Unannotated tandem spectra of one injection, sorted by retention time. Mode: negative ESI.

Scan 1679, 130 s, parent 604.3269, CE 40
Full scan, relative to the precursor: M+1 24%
78.959 : 95
125.001 : 29
147.938 : 28
152.996 : 99
189.208 : 24
240.751 : 25
303.234 : 68
304.256 : 30
307.734 : 23
457.238 : 100
483.252 : 36

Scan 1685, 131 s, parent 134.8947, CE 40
99.926 : 4
99.991 : 1
134.895 : 100

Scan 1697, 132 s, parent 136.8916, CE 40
65.001 : 1
93.034 : 1
99.926 : 5
136.892 : 100

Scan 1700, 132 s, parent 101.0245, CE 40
99.926 : 8
100.926 : 24
100.934 : 25
100.946 : 14
101.061 : 100

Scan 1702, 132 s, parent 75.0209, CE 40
50.694 : 100

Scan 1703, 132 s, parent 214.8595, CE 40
59.014 : 3
97.931 : 3
114.934 : 35
116.929 : 33
135.045 : 3
171.104 : 2
197.857 : 100
214.860 : 71

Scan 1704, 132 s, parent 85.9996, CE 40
54.073 : 5
55.020 : 5
60.925 : 5
67.883 : 5
72.029 : 5
73.018 : 4
80.936 : 6
80.975 : 5
86.000 : 100

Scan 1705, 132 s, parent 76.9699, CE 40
52.062 : 1
59.985 : 14
76.970 : 100

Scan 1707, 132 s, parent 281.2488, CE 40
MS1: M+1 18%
70.311 : 1
281.249 : 100

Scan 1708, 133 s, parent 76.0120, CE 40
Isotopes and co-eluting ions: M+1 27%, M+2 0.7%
56.024 : 19
61.204 : 21
76.012 : 100

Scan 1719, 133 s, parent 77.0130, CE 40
55.977 : 11
59.967 : 15
59.985 : 100
77.013 : 66

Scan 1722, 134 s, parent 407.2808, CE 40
78.959 : 28
101.911 : 2
102.909 : 2
135.174 : 2
152.996 : 41
225.187 : 5
407.281 : 100

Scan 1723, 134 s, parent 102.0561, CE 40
73.029 : 59
102.056 : 100

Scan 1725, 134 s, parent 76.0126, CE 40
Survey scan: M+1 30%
75.962 : 17
76.012 : 100

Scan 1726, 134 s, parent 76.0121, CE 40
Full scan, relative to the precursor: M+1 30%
58.323 : 20
76.012 : 100

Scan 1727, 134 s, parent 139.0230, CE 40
96.960 : 100
109.025 : 26
115.921 : 26
139.023 : 56

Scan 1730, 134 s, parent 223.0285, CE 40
63.949 : 1
74.991 : 13
93.001 : 4
116.928 : 1
149.010 : 9
179.144 : 1
206.997 : 4
223.029 : 100

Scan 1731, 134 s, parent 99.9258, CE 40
99.926 : 100

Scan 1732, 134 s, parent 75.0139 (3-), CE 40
56.329 : 91
71.800 : 91
109.182 : 96
112.301 : 93
113.557 : 100
182.969 : 100

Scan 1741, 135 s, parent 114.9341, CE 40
76.512 : 2
97.931 : 33
114.934 : 100

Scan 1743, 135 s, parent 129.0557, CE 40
53.936 : 99
57.398 : 88
57.773 : 96
65.146 : 97
95.466 : 100

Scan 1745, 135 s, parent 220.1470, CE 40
55.036 : 1
55.039 : 1
55.044 : 1
55.047 : 1
67.976 : 1
93.035 : 1
116.929 : 1
148.053 : 7
177.129 : 1
202.852 : 1
205.124 : 30
220.147 : 100

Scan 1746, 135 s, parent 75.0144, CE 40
58.266 : 100

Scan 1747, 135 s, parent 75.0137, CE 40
64.747 : 100

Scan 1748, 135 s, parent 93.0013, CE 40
65.040 : 100
73.011 : 34
74.991 : 82
76.988 : 51
93.001 : 25

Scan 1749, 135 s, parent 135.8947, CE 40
100.926 : 5
105.991 : 2
109.942 : 28
135.895 : 100

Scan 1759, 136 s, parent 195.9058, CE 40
107.014 : 3
116.929 : 3
117.928 : 6
125.024 : 4
135.009 : 12
153.019 : 4
160.892 : 4
168.830 : 2
177.895 : 79
178.904 : 12
181.002 : 47
195.906 : 100

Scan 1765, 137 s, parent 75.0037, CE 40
75.009 : 100

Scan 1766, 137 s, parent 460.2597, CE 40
71.014 : 4
78.959 : 88
96.969 : 8
109.978 : 4
110.985 : 4
122.986 : 5
125.001 : 31
137.000 : 6
152.996 : 46
153.999 : 4
179.011 : 7
180.020 : 16
181.027 : 18
199.037 : 12
207.139 : 4
221.155 : 24
278.225 : 6
279.233 : 27
280.236 : 100
378.451 : 3
403.191 : 8
460.257 : 72

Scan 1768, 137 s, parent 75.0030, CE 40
51.072 : 78
55.195 : 93
59.967 : 100

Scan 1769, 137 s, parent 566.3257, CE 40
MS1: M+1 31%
78.959 : 100
152.997 : 14
224.070 : 30
242.081 : 13
268.265 : 12
283.243 : 16
284.133 : 10
297.260 : 15
304.251 : 22
325.899 : 12
327.234 : 67
341.249 : 97
495.491 : 11
566.325 : 66

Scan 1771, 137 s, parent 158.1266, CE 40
61.091 : 2
74.025 : 42
116.071 : 3
125.929 : 2
158.127 : 100

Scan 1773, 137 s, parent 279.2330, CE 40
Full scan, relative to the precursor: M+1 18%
109.066 : 1
261.224 : 1
279.233 : 100

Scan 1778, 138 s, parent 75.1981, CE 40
53.131 : 81
56.812 : 75
66.451 : 100

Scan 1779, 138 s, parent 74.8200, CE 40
73.229 : 100

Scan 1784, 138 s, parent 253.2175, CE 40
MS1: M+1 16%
226.142 : 1
253.218 : 100

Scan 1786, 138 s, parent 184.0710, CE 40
54.080 : 2
74.025 : 3
83.059 : 4
138.065 : 5
140.081 : 100
147.826 : 2
154.130 : 2
184.071 : 79

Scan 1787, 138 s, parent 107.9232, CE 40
99.926 : 100
100.926 : 6
107.923 : 2

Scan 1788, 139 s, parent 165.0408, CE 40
74.991 : 9
91.022 : 4
93.001 : 2
119.050 : 1
121.029 : 4
147.045 : 4
149.009 : 100
165.041 : 19

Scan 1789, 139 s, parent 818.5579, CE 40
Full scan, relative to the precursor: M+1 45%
71.014 : 4
78.959 : 63
125.001 : 32
126.924 : 3
127.075 : 4
131.134 : 3
134.986 : 4
152.996 : 8
165.098 : 4
226.843 : 7
255.233 : 87
255.260 : 3
279.233 : 100
293.248 : 7
304.244 : 7
385.989 : 4
406.759 : 3
419.257 : 14
602.940 : 3
663.700 : 4
671.468 : 4
697.487 : 16
698.490 : 12
741.538 : 5
756.559 : 5

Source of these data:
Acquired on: Thermo Q Exactive HF-X Orbitrap
Method: negative ion data-dependent MS/MS
Run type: pooled QC
Sample: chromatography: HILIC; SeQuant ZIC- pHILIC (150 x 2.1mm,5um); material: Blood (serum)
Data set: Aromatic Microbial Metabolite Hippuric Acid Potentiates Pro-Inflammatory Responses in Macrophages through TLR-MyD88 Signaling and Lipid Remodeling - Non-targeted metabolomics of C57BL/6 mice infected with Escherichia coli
